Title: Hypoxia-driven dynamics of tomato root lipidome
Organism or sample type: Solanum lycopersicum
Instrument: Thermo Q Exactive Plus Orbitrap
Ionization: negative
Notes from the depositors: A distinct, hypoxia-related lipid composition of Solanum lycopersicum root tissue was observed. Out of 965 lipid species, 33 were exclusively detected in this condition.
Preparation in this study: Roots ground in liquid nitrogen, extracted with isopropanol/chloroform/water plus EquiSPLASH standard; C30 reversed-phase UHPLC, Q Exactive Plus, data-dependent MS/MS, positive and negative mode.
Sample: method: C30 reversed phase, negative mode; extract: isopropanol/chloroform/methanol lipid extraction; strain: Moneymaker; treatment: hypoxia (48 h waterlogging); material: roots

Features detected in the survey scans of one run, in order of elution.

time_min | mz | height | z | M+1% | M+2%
17.09 | 835.573 | 7.6e4 | - | - | -
17.09 | 738.551 | 5.4e4 | - | - | -
17.11 | 826.561 | 1.6e5 | 1 | 57 | -
17.14 | 259.901 | 5.4e5 | - | - | -
17.14 | 217.853 | 3.7e5 | - | - | -
17.14 | 130.928 | 3.6e5 | - | - | -
17.14 | 256.906 | 2.6e5 | - | - | -
17.14 | 134.921 | 2.5e5 | - | - | -
17.14 | 102.931 | 2.0e5 | - | - | -
17.14 | 160.934 | 1.7e5 | - | - | -
17.14 | 214.859 | 1.6e5 | - | - | -
17.14 | 115.879 | 1.4e5 | - | - | -
17.14 | 260.899 | 1.3e5 | - | - | -
17.14 | 115.959 | 1.3e5 | - | - | -
17.14 | 116.924 | 1.0e5 | - | - | -
17.14 | 116.886 | 9.4e4 | - | - | -
17.14 | 340.860 | 8.9e4 | - | - | -
17.14 | 417.876 | 8.8e4 | - | - | -
17.14 | 132.899 | 5.6e4 | - | - | -
17.14 | 670.563 | 5.4e4 | - | - | -
17.17 | 598.542 | 5.5e5 | 1 | 40 | 10
17.17 | 712.520 | 2.5e5 | 1 | 61 | 19
17.19 | 666.530 | 3.2e5 | 1 | 44 | -
17.19 | 756.555 | 2.5e5 | 1 | 49 | 11
17.19 | 801.574 | 6.7e4 | 1 | 78 | -
17.22 | 856.608 | 4.8e5 | 1 | 56 | 17
17.22 | 832.608 | 4.3e5 | 1 | 52 | 12
17.22 | 115.880 | 1.1e5 | - | - | -
17.22 | 116.887 | 5.3e4 | - | - | -
17.25 | 206.972 | 1.5e5 | - | - | -
17.25 | 794.571 | 1.1e5 | 1 | 45 | -
17.25 | 827.593 | 9.0e4 | 1 | 52 | -
17.30 | 113.023 | 2.6e5 | - | - | -
17.33 | 158.968 | 1.1e5 | - | - | -
17.33 | 206.883 | 7.0e4 | - | - | -
17.33 | 203.883 | 6.7e4 | - | - | -
17.33 | 144.916 | 5.5e4 | - | - | -
17.38 | 112.981 | 1.9e5 | - | - | -
17.38 | 164.895 | 8.8e4 | - | - | -
17.41 | 112.998 | 9.4e4 | - | - | -
